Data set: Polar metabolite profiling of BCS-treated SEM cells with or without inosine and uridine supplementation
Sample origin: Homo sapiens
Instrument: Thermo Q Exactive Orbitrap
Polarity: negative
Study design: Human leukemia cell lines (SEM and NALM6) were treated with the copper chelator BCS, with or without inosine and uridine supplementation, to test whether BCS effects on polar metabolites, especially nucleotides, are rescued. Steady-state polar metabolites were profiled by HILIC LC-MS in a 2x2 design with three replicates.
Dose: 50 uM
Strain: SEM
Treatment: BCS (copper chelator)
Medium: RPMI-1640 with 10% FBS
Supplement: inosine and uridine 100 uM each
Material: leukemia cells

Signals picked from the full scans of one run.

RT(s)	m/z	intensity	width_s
225	258.011	3.4e6	12
227	395.021	2.2e6	7
228	258.985	4.5e8	109
228	275.979	6.8e7	108
228	260.980	4.2e7	109
228	228.979	8.3e6	80
228	106.997	5.8e6	6
228	168.047	3.8e6	6
228	157.012	1.9e6	21
228	263.972	1.8e6	9
229	273.976	6.6e7	108
229	232.974	2.9e7	106
229	227.005	1.9e7	108
229	124.995	1.2e7	115
229	135.987	9.0e6	108
229	258.004	5.8e6	40
229	257.955	5.0e6	15
229	232.993	4.0e6	68
229	394.915	3.4e6	6
230	205.987	2.2e7	106
231	155.994	1.4e7	71
231	88.107	2.5e6	39
232	184.023	3.1e6	44
232	257.951	2.9e6	9
232	235.978	2.9e6	45
234	203.995	8.6e6	106
234	258.008	4.8e6	13
234	257.875	4.3e6	18
234	395.015	3.2e6	14
235	231.990	3.0e7	106
235	275.972	6.4e6	106
235	134.008	3.6e6	62
235	278.983	2.7e6	32
235	307.000	2.3e6	10
236	138.987	4.5e8	109
236	87.885	2.3e7	16
236	233.982	1.9e7	106
236	172.024	1.1e7	106
236	258.089	7.5e6	51
236	232.986	5.0e6	30
236	395.170	4.3e6	43
236	791.016	3.0e6	15
236	189.980	2.6e6	38
236	176.985	1.9e6	59
236	205.992	1.8e6	17
237	110.992	5.9e7	34
237	153.990	3.3e6	36
237	246.985	2.4e6	33
238	230.990	3.6e7	109
238	94.996	5.7e6	62
238	202.014	2.0e6	23
239	122.992	6.0e7	21
239	106.997	6.4e6	16
239	124.988	3.8e6	83
239	214.996	3.3e6	47
240	257.967	2.4e7	108
240	352.971	1.5e7	106
240	174.003	3.9e6	78
240	173.027	2.4e6	9
242	244.974	9.2e6	105
242	212.985	5.2e6	80
242	395.993	2.8e6	7
243	217.987	1.1e7	101
243	189.993	3.4e6	68
243	140.992	2.7e6	34
244	261.974	5.7e6	68
245	257.963	9.4e6	105
245	216.979	9.1e6	100
245	154.998	3.4e6	79
245	257.937	2.9e6	40
246	140.983	2.3e7	87
246	257.868	5.8e6	24
246	243.985	3.0e6	68
246	138.970	2.4e6	43
247	152.990	2.4e8	114
248	188.985	2.9e6	69
248	259.963	2.1e6	63
250	351.979	2.3e7	106
250	151.982	9.1e6	66
250	171.989	7.7e6	106
250	201.002	5.4e6	90
250	307.002	3.9e6	15
251	257.981	3.2e9	109
251	259.984	3.2e8	109
251	229.987	3.0e8	108
251	230.982	1.0e7	107
251	199.983	8.8e6	107
251	215.995	6.3e6	106
251	177.980	4.1e6	70
251	123.988	3.9e6	63
251	207.983	2.9e6	40
252	259.977	3.0e8	109
252	153.994	1.6e7	61
252	124.000	6.5e6	91
252	171.016	5.6e6	105
252	225.997	4.8e6	20
253	204.979	9.3e6	92
253	305.970	6.0e6	77
253	175.977	2.0e6	10
254	87.885	2.3e7	10
254	257.993	2.1e7	103
254	395.174	4.6e6	9
254	394.923	3.3e6	36
254	189.980	3.0e6	24
255	257.995	2.3e7	107
255	394.762	4.1e6	9
255	228.997	3.3e6	38
255	241.974	2.7e6	28
257	200.018	3.0e7	107
257	261.980	2.7e7	108
257	242.982	1.9e7	107
257	257.970	1.9e7	103
257	257.954	6.1e6	5
257	176.985	2.1e6	17
257	260.969	2.0e6	10
258	277.975	7.8e6	102
258	256.974	5.9e6	91
258	197.978	3.7e6	46
258	173.008	3.1e6	92
259	174.985	2.1e7	103
259	234.985	3.1e6	24
259	167.989	2.7e6	40
259	155.977	2.4e6	16
259	202.014	2.3e6	29
260	196.980	3.1e7	106
260	226.009	6.2e6	85
261	394.986	1.5e7	92
261	193.008	1.1e7	108
261	301.011	6.0e6	60
261	175.983	2.4e6	38
261	154.995	1.9e6	36
262	87.885	3.5e7	17
262	87.883	1.1e7	12
262	790.865	4.2e6	7
262	305.978	2.0e6	77
263	306.967	4.9e6	101
265	350.975	1.7e8	108
265	303.974	5.5e7	107
265	398.956	6.2e6	64
265	307.003	3.7e6	16
265	235.978	3.4e6	20
265	108.004	2.5e6	30
266	151.982	9.1e6	33
266	198.003	3.6e6	84
266	259.963	2.3e6	15
267	262.988	5.7e6	18
267	394.923	4.1e6	21
267	353.974	3.2e6	18
268	215.988	2.3e6	33
268	262.983	1.9e6	32
269	153.998	2.9e8	105
269	228.013	1.6e7	108
269	309.984	8.6e6	91
269	394.762	4.8e6	30
269	212.018	3.0e6	49
269	138.969	1.8e6	26
270	395.169	4.7e6	25
272	307.989	7.7e7	103
272	199.011	2.1e7	101
272	155.994	1.4e7	29
272	198.991	1.3e7	110
272	202.988	4.0e6	25
272	352.981	3.6e6	102
272	277.989	2.5e6	29
273	259.970	5.2e6	103
273	394.750	4.3e6	30
273	198.015	1.8e6	11
274	213.992	1.8e7	103
274	206.991	3.3e6	61
274	138.944	1.8e6	92
275	794.938	1.7e7	68
275	201.993	7.0e6	93
275	94.996	5.3e6	21
275	234.970	4.0e6	53
275	261.989	1.9e6	17
275	173.027	1.8e6	9
276	154.986	9.3e6	5
276	277.996	4.3e6	28
276	153.990	3.5e6	7
277	260.992	3.7e7	95
277	241.974	2.4e6	31
277	273.969	2.2e6	20
277	78.906	1.8e6	48
277	139.030	1.8e6	16
278	153.994	1.5e7	15
278	274.980	9.8e6	98
278	398.967	6.3e6	36
278	395.995	3.4e6	43
278	200.014	2.6e6	15
280	155.001	1.9e7	99
280	795.939	5.6e6	36
281	394.915	3.4e6	8
281	258.024	1.9e6	21
282	790.941	7.9e8	64
282	87.885	3.7e7	6
282	87.997	1.2e7	63
282	394.755	6.9e6	10
282	185.970	5.3e6	101
282	88.107	4.7e6	43
282	152.986	3.5e6	29
282	88.106	2.8e6	62
282	306.842	2.0e6	14
283	308.981	5.5e7	103
283	394.992	2.0e7	100
283	258.093	8.0e6	32
283	395.173	7.2e6	11
283	94.996	5.5e6	14
283	201.022	4.5e6	84
283	395.007	4.3e6	74
283	307.004	3.5e6	14
284	98.743	6.5e6	94
284	395.179	5.4e6	37
284	112.988	3.9e6	36
284	278.983	3.0e6	43
284	229.016	2.8e6	47
284	353.974	1.9e6	15
285	394.965	3.1e9	99
285	306.985	5.9e8	103
285	110.992	5.1e7	16
285	276.988	3.2e7	76
285	153.990	3.8e6	8
285	584.977	3.1e6	18
285	108.004	2.0e6	20
285	410.959	1.8e6	22
286	321.985	4.7e6	26
288	258.000	1.2e7	102
288	395.000	1.1e7	78
288	308.990	8.4e6	94
288	261.996	8.1e6	36
288	257.959	6.5e6	7
288	394.922	5.8e6	7
288	257.868	4.9e6	9
288	152.985	3.3e6	23
288	307.000	3.0e6	14
288	88.108	2.8e6	33
288	234.985	2.4e6	12
288	233.977	2.1e6	29
288	178.988	1.8e6	12
289	154.986	1.1e7	17
289	304.978	8.6e6	103
289	257.938	2.5e6	7
289	141.986	2.1e6	14
290	122.992	5.1e7	13
290	257.873	6.2e6	17
290	243.985	2.6e6	22
291	139.991	2.8e7	10
291	259.963	1.9e6	10
292	153.994	1.1e7	8
293	258.004	4.7e6	10
293	257.955	3.6e6	6
293	153.990	2.1e6	15
293	147.031	1.9e6	15
296	89.024	1.3e7	9
296	258.088	3.2e6	8
296	422.996	1.8e6	14
297	130.089	2.3e6	12
303	255.233	1.8e6	24
305	181.993	3.8e6	32
306	139.991	9.8e6	5
306	594.978	3.8e6	51
307	106.997	2.0e6	9
308	257.870	1.9e6	20
312	87.885	9.3e6	23
312	139.991	7.7e6	10
312	98.743	2.7e6	51
312	138.003	2.2e6	33
314	154.986	3.2e6	25
314	394.761	1.8e6	16
319	122.992	1.3e7	17
319	395.177	2.2e6	13
320	139.991	6.3e6	6
320	277.943	2.3e6	7
323	89.024	1.4e7	5
323	416.947	2.2e6	59
326	139.991	4.0e6	7
326	395.168	1.9e6	16
327	177.041	3.3e6	25
333	89.024	1.5e7	9
333	139.991	3.5e6	5
336	129.021	2.0e7	5
336	143.000	9.6e6	9
337	87.885	5.2e6	15
337	390.037	2.5e6	27
337	289.037	2.1e6	27
338	89.024	1.5e7	15
340	129.021	2.1e7	9
340	391.033	9.6e6	29
340	111.010	6.8e6	27
340	85.029	3.1e6	25
340	102.020	2.9e6	22
340	362.993	2.6e6	53
341	173.010	1.4e7	23
341	143.000	1.0e7	18
341	99.009	7.3e6	22
341	112.990	6.1e6	24
341	145.016	3.0e6	27
341	347.026	2.1e6	14
341	395.172	1.7e6	22
342	409.043	3.5e6	28
345	233.031	8.4e6	31
348	275.013	2.3e6	69
350	89.024	1.2e7	14
350	758.969	1.8e6	49
351	87.885	4.3e6	10
357	112.990	3.1e6	30
360	114.057	4.3e6	23
365	812.923	4.3e6	72
365	87.885	3.9e6	13
367	75.009	3.6e6	3
368	128.037	1.1e7	10
370	89.024	7.2e6	13
370	275.021	2.8e6	10
370	172.026	1.8e6	13
371	275.041	5.1e6	12
373	101.025	1.8e6	9
374	173.010	1.5e7	14
374	364.991	7.0e6	12
374	586.992	6.8e6	23
374	146.047	1.9e6	10
377	111.010	2.9e6	8
377	303.036	2.2e6	35
378	390.037	5.5e6	17
378	99.009	3.2e6	15
378	423.058	2.1e6	16
379	191.021	4.7e7	20
379	261.061	4.3e7	22
379	129.021	3.1e7	29
379	391.033	2.2e7	17
379	383.047	1.2e7	14
379	171.031	8.5e6	23
379	461.074	4.0e6	24
379	259.046	2.1e6	27
380	85.029	2.3e6	39
380	304.036	2.2e6	15
381	105.020	1.6e7	9
381	305.032	8.8e6	15
381	190.095	2.4e6	16
382	192.024	3.1e6	23
382	219.032	3.0e6	12
382	130.016	1.9e6	6
386	206.031	5.4e6	23
387	406.043	3.8e6	24
387	135.031	2.7e6	15
388	323.062	4.7e6	40
396	138.987	3.7e6	8
401	130.016	6.5e6	31
405	395.063	1.9e6	9
408	87.009	1.9e6	22
408	99.009	1.7e6	25
409	195.052	8.7e6	17
410	367.069	3.6e6	14
410	339.074	3.3e6	14
411	245.043	5.0e6	15
412	103.004	3.7e7	6
415	165.041	2.3e7	19
415	337.058	6.3e6	24
416	320.998	3.3e6	16
417	279.053	4.7e7	21
417	306.051	2.1e7	25
417	278.056	1.2e7	21
417	129.021	9.9e6	6
417	136.034	9.1e6	19
417	309.063	5.7e6	21
417	336.061	1.7e6	23
418	135.031	2.0e8	19
418	307.048	7.9e7	25
418	355.052	2.8e6	28
419	163.026	2.1e8	19
419	103.004	5.6e7	7
419	327.057	6.2e6	15
421	75.009	2.3e6	16
423	335.043	1.3e8	16
423	103.004	6.1e7	9
423	334.046	3.2e7	16
423	173.010	1.4e7	27
423	129.021	1.0e7	6
423	341.018	2.5e6	15
423	369.013	2.1e6	17
423	87.009	1.7e6	20
424	145.015	3.7e6	12
427	94.981	3.0e6	65
429	88.040	1.7e6	30
432	174.042	4.6e6	36
433	190.037	9.8e6	61
433	115.005	2.6e6	6
434	365.993	5.9e6	23
436	309.046	6.3e6	31
439	381.048	2.6e6	37
440	144.008	2.7e6	29
440	351.038	2.3e6	25
445	71.014	1.9e6	14
446	129.021	9.9e6	13
448	147.020	4.5e6	10
449	145.009	3.9e6	9
451	129.021	1.1e7	5
451	363.038	8.9e6	38
452	362.041	2.4e6	37
452	345.027	2.3e6	21
453	87.009	7.9e6	24
454	99.009	3.2e6	9
